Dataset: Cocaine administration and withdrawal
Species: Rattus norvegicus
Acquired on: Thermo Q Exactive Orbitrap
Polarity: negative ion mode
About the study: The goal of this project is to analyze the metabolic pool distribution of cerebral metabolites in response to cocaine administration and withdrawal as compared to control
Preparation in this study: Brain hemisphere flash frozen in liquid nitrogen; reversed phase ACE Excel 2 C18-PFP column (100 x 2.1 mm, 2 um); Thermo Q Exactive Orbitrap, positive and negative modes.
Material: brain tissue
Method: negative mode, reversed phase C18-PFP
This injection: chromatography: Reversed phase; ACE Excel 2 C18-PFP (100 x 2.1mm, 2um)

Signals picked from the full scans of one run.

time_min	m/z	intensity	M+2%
3.76	999.1	1.0e4	-
3.76	815.4	6.2e3	-
3.76	816.2	5.6e3	-
3.77	751.6	2.3e4	-
3.77	341.1	8.3e3	-
3.78	802.1	1.6e4	-
3.78	641.5	1.2e4	-
3.78	250.7	6.3e3	-
3.79	872.8	1.2e4	-
3.79	198.2	9.0e3	-
3.79	397.2	6.8e3	-
3.79	419.3	6.7e3	-
3.79	850.7	6.2e3	-
3.79	973.9	2.1e4	-
3.79	980.9	1.2e4	-
3.79	902.7	8.7e3	-
3.79	830.9	7.8e3	-
3.79	902.0	5.7e3	-
3.80	973.5	1.1e4	-
3.81	820.1	2.3e4	-
3.81	980.3	1.4e4	-
3.81	789.3	6.9e3	-
3.81	780.0	6.6e3	28
3.81	597.7	6.0e3	-
3.82	632.7	5.6e3	-
3.83	666.1	2.8e4	-
3.83	820.7	1.1e4	-
3.83	936.1	8.4e3	19
3.83	229.0	6.4e3	-
3.83	228.3	6.0e3	-
3.83	610.6	5.9e3	-
3.84	281.2	1.5e4	-
3.84	532.4	1.0e4	-
3.84	844.4	6.6e3	-
3.84	822.0	6.4e3	-
3.84	936.6	6.3e3	-
3.84	887.8	2.5e4	-
3.84	494.2	8.7e3	-
3.85	998.8	2.1e4	-
3.85	601.3	1.2e4	-
3.85	821.5	8.0e3	-
3.85	547.5	6.5e3	-
3.86	999.6	2.6e4	-
3.86	364.3	2.2e4	-
3.86	363.1	1.2e4	-
3.86	698.3	9.7e3	-
3.86	637.4	7.8e3	-
3.87	610.0	2.5e4	-
3.87	570.3	1.3e4	22
3.87	317.2	9.6e3	-
3.87	748.9	8.6e3	-
3.87	808.4	8.1e3	-
3.88	762.5	2.4e4	-
3.88	346.1	2.2e4	-
3.88	238.2	6.1e3	-
3.88	477.4	3.0e4	-
3.88	650.7	1.5e4	-
3.88	499.3	1.1e4	-
3.88	307.1	5.7e3	-
3.89	813.3	1.9e4	-
3.89	513.2	8.2e3	-
3.89	430.3	7.5e3	-
3.89	251.0	7.1e3	-
3.90	994.8	1.4e4	-
3.90	292.3	5.9e3	-
3.91	250.5	1.5e4	-
3.91	931.1	7.4e3	-
3.92	796.8	3.3e4	-
3.92	902.2	6.5e3	-
3.92	350.3	5.9e3	-
3.93	863.9	3.9e4	-
3.93	269.2	3.4e4	-
3.93	614.6	1.0e4	-
3.93	373.3	8.3e3	-
3.93	819.9	8.1e3	-
3.93	586.1	9.9e3	-
3.93	852.4	9.4e3	-
3.93	781.6	7.9e3	-
3.93	931.6	7.4e3	-
3.93	413.3	5.8e3	-
3.93	790.4	5.8e3	-
3.94	639.5	8.8e3	-
3.95	544.1	1.1e4	-
3.95	636.9	6.2e3	-
3.96	991.8	3.2e4	12
3.96	265.1	1.7e4	-
3.96	908.0	1.7e4	-
3.96	739.0	9.2e3	-
3.96	554.3	5.7e3	-
3.97	730.9	2.4e4	-
3.97	974.6	1.2e4	-
3.98	242.2	1.4e4	-
3.98	975.0	1.3e4	-
3.98	584.8	1.0e4	-
3.98	469.3	6.0e3	-
3.98	896.7	1.7e4	-
3.98	274.2	1.5e4	-
3.98	269.2	6.7e3	-
3.99	298.1	1.1e4	-
3.99	403.3	6.5e3	-
4.00	444.2	1.4e4	12
4.01	958.9	1.7e4	9
4.01	557.4	1.1e4	-
4.01	228.9	8.5e3	-
4.02	978.8	6.2e3	-
4.02	458.3	5.6e3	-
4.03	883.5	2.5e4	15
4.03	282.2	6.5e3	-
4.03	806.4	6.0e3	-
4.03	574.6	2.1e4	-
4.03	940.8	9.6e3	-
4.03	313.2	6.6e3	-
4.03	697.6	6.1e3	-
4.04	940.3	7.9e3	-
4.04	939.3	6.8e3	-
4.04	510.2	6.4e3	-
4.05	332.1	2.4e4	-
4.05	758.3	8.9e3	-
4.05	442.3	8.8e3	-
4.06	568.1	1.4e4	-
4.06	794.6	7.0e3	-
4.06	825.2	6.0e3	-
4.06	317.2	6.9e3	-
4.06	772.0	6.3e3	-
4.06	204.1	6.0e3	-
4.07	155.2	1.7e4	-
4.07	377.2	1.0e4	29
4.07	733.5	9.4e3	-
4.07	253.2	8.4e3	-
4.07	909.9	8.3e3	-
4.07	754.7	7.4e3	-
4.07	161.1	6.3e3	-
4.08	738.9	6.8e3	-
4.08	334.5	5.8e3	-
4.09	984.7	1.2e4	26
4.09	410.3	9.0e3	-
4.09	271.2	1.5e4	-
4.09	637.2	8.2e3	-
4.09	985.5	6.0e3	-
4.10	828.6	1.4e4	-
4.10	552.3	9.6e3	-
4.10	399.2	6.7e3	-
4.11	531.3	3.4e4	19
4.11	244.2	1.5e4	-
4.11	321.2	8.8e3	-
4.12	274.1	2.2e4	-
4.12	614.9	1.3e4	-
4.12	593.0	1.1e4	-
4.12	930.3	1.0e4	-
4.12	629.1	9.1e3	-
4.12	930.9	6.7e3	-
4.12	767.5	6.6e3	-
4.13	355.2	1.8e4	-
4.13	442.3	8.1e3	-
4.13	770.8	6.3e3	-
4.13	296.7	2.6e4	-
4.13	141.1	1.5e4	-
4.13	616.2	1.4e4	15
4.13	305.3	9.3e3	-
4.13	838.6	8.8e3	-
4.13	544.3	8.4e3	-
4.13	638.4	7.8e3	20
4.13	271.7	6.1e3	-
4.13	681.3	6.0e3	-
4.13	906.6	6.0e3	-
4.14	700.6	1.5e4	-
4.14	294.1	6.6e3	-
4.14	197.1	6.4e3	-
4.14	417.2	6.1e3	-
4.15	768.4	1.3e4	-
4.15	701.3	6.3e3	-
4.15	127.1	5.5e3	-
4.16	410.3	2.4e4	-
4.17	550.3	5.9e3	-
4.17	250.7	1.4e4	-
4.17	466.3	1.3e4	-
4.17	196.2	9.3e3	-
4.18	415.3	1.2e4	-
4.18	528.4	8.1e3	-
4.18	502.3	7.6e3	-
4.18	589.5	7.5e3	-
4.19	791.5	1.9e4	-
4.19	535.3	6.3e3	-
4.20	829.1	6.0e3	-
4.21	471.4	2.5e4	14
4.21	539.3	6.1e3	-
4.21	257.2	6.0e3	-
4.21	385.2	1.3e4	29
4.21	493.3	9.9e3	-
4.21	338.2	6.2e3	-
4.22	468.2	1.1e4	-
4.23	596.3	8.5e3	23
4.24	279.2	8.3e3	-
4.24	436.3	7.2e3	-
4.24	206.8	5.9e3	-
4.24	414.4	2.6e4	-
4.24	435.2	6.5e3	-
4.25	413.3	9.0e3	-
4.26	676.6	1.1e4	-
4.26	603.3	8.3e3	-
4.27	804.2	2.9e4	-
4.28	431.2	3.4e4	10
4.28	281.2	2.9e4	-
4.28	378.3	7.0e3	-
4.28	400.2	5.7e3	-
4.28	986.8	1.4e4	-
4.29	434.2	1.2e4	-
4.30	274.2	6.2e3	-
4.31	347.2	7.2e3	-
4.32	471.3	1.4e4	-
4.32	299.1	7.5e3	-
4.32	539.4	6.0e3	-
4.32	404.3	6.2e3	-
4.33	395.3	1.5e4	-
4.33	314.1	1.2e4	18
4.33	397.3	7.6e3	-
4.33	487.3	7.4e3	-
4.34	423.3	1.7e4	23
4.34	334.6	6.2e3	-
4.35	467.3	5.6e3	-
4.36	745.1	3.3e4	-
4.36	351.2	8.5e3	-
4.36	329.3	6.8e3	-
4.36	342.1	6.3e3	-
4.37	410.3	1.4e4	-
4.37	226.2	1.2e4	-
4.37	252.1	1.2e4	-
4.37	279.3	7.7e3	-
4.37	360.2	6.5e3	-
4.38	306.3	5.7e3	-
4.39	229.1	1.9e4	-
4.39	206.2	9.5e3	-
4.40	390.9	2.0e4	-
4.40	413.3	1.3e4	-
4.40	743.2	7.4e3	-
4.40	496.3	7.1e3	-
4.41	331.2	2.1e4	-
4.41	330.2	6.2e3	-
4.42	395.3	3.3e4	13
4.42	297.2	1.5e4	-
4.42	346.1	8.2e3	-
4.42	459.4	6.9e3	-
4.43	955.3	1.9e4	-
4.43	311.2	6.7e3	-
4.44	581.3	6.8e3	-
4.45	970.6	9.6e3	-
4.45	808.8	7.2e3	-
4.46	493.3	2.6e4	-
4.46	235.2	2.5e4	-
4.46	304.2	1.2e4	-
4.46	466.3	9.3e3	-
4.46	154.2	8.4e3	-
4.46	239.1	7.7e3	-
4.46	559.1	5.6e3	-
4.47	338.2	9.5e3	-
4.47	355.2	1.5e4	-
4.48	354.3	6.5e3	-
4.49	334.9	7.2e3	-
4.50	400.7	5.9e3	-
4.51	955.0	1.8e4	-
4.51	235.2	2.7e4	-
4.51	515.3	2.0e4	-
4.51	550.4	9.9e3	-
4.51	598.9	9.3e3	-
4.51	621.1	8.0e3	-
4.51	449.4	7.7e3	-
4.51	600.1	6.2e3	-
4.52	528.4	2.0e4	-
4.52	882.9	1.4e4	-
4.53	424.4	1.3e4	-
4.54	355.3	1.6e4	-
4.54	166.1	1.3e4	-
4.54	367.2	1.1e4	-
4.54	268.1	7.5e3	-
4.54	461.2	6.3e3	-
4.55	444.3	2.4e4	-
4.55	425.2	9.9e3	-
4.55	466.3	6.8e3	-
4.55	341.2	2.6e4	11
4.55	211.1	1.4e4	-
4.55	436.3	1.0e4	-
4.55	607.4	6.2e3	-
4.56	952.0	1.8e4	-
4.56	392.2	1.7e4	-
4.56	761.4	1.3e4	-
4.56	414.3	9.7e3	-
4.56	174.3	8.9e3	-
4.56	736.5	7.6e3	-
4.56	634.4	6.5e3	-
4.57	246.1	6.5e3	-
4.58	283.3	1.1e4	-
4.58	505.3	9.2e3	-
4.58	397.3	5.9e3	-
4.59	356.6	1.0e4	-
4.59	403.3	8.6e3	-
4.59	307.3	8.5e3	-
4.59	215.2	5.8e3	-
4.59	356.3	5.6e3	-
4.60	476.3	9.2e3	-
4.61	558.1	6.0e3	-
4.62	452.2	1.6e4	-
4.62	262.1	1.5e4	-
4.62	366.2	8.5e3	-
4.62	264.3	8.0e3	-
4.62	278.2	7.0e3	-
4.62	291.2	5.7e3	-
4.62	474.3	1.1e4	-
4.62	898.9	9.8e3	-
4.62	496.1	5.6e3	-
4.63	621.5	3.0e4	10
4.63	239.1	2.3e4	-
4.64	424.3	1.1e4	-
4.64	446.3	8.6e3	-
4.64	310.3	7.3e3	-
4.64	376.3	6.5e3	-
4.64	588.3	6.4e3	-
4.65	421.1	9.6e3	-
4.65	463.4	8.0e3	-
4.65	505.0	7.7e3	-
4.65	736.7	7.1e3	-
4.65	890.5	6.8e3	-
4.65	482.3	5.6e3	-
4.66	586.9	3.2e4	-
4.66	609.4	1.6e4	23
4.66	631.1	7.9e3	-
4.66	338.3	7.6e3	-
4.66	460.3	6.8e3	-
4.66	671.3	6.6e3	-
4.66	777.3	5.7e3	-
4.66	299.2	2.2e4	11
4.66	689.3	1.0e4	-
4.66	626.7	7.6e3	-
4.66	649.3	6.8e3	-
4.66	605.0	6.5e3	-
4.66	772.5	6.3e3	-
4.67	417.0	3.1e4	-
4.67	439.2	1.9e4	-
4.67	241.2	1.4e4	-
4.67	416.4	1.1e4	-
4.67	545.2	5.6e3	-
4.68	471.1	7.0e3	-
4.69	593.3	7.0e3	-
4.69	388.3	6.5e3	-
4.69	356.7	1.4e4	-
4.70	272.9	8.1e3	-
4.70	448.2	6.8e3	-
4.71	364.3	3.0e4	-
4.71	253.2	1.3e4	-
4.71	167.0	1.0e4	-
4.71	447.7	7.3e3	-
4.71	975.0	6.0e3	-
4.72	357.2	3.0e4	-
4.72	441.3	7.1e3	-
4.72	339.2	1.8e4	-
4.72	271.2	1.4e4	-
4.72	315.2	1.1e4	-
4.72	487.7	6.0e3	-
4.73	399.2	8.2e3	-
4.73	379.1	5.9e3	-
4.73	482.5	5.8e3	-
4.74	377.2	2.4e4	-
4.74	301.2	1.1e4	-
4.74	440.4	8.7e3	-
4.74	206.4	5.6e3	-
4.74	484.9	5.5e3	-
4.75	272.7	8.8e3	-
4.76	401.0	7.5e3	-
4.76	334.7	1.0e4	-
4.78	425.2	2.1e4	-
4.78	303.1	2.1e4	-
4.78	213.2	1.3e4	-
4.78	342.2	1.2e4	-
4.78	531.7	5.9e3	-
4.78	340.3	5.7e3	-
4.79	356.3	1.7e4	-
4.79	281.2	1.4e4	-
4.79	250.8	1.5e4	-
4.80	227.1	1.6e4	-
4.80	502.3	8.4e3	-
4.81	359.3	2.9e4	-
4.81	348.1	8.9e3	-
4.81	984.0	8.1e3	-
4.81	350.1	7.3e3	-
4.81	466.2	6.7e3	-
4.82	534.2	1.6e4	-
4.82	506.0	1.5e4	-
4.82	861.2	1.3e4	-
4.82	209.1	1.0e4	-
4.82	507.0	1.0e4	-
4.82	527.2	9.5e3	-
4.82	395.2	7.0e3	-
4.82	991.2	6.8e3	-
4.82	528.3	6.4e3	-
4.83	428.3	3.5e4	-
4.83	317.2	2.0e4	-
4.83	512.0	1.1e4	-
4.83	505.3	9.3e3	-
4.83	318.3	9.1e3	-
4.83	676.2	7.5e3	-
4.83	477.2	7.4e3	-
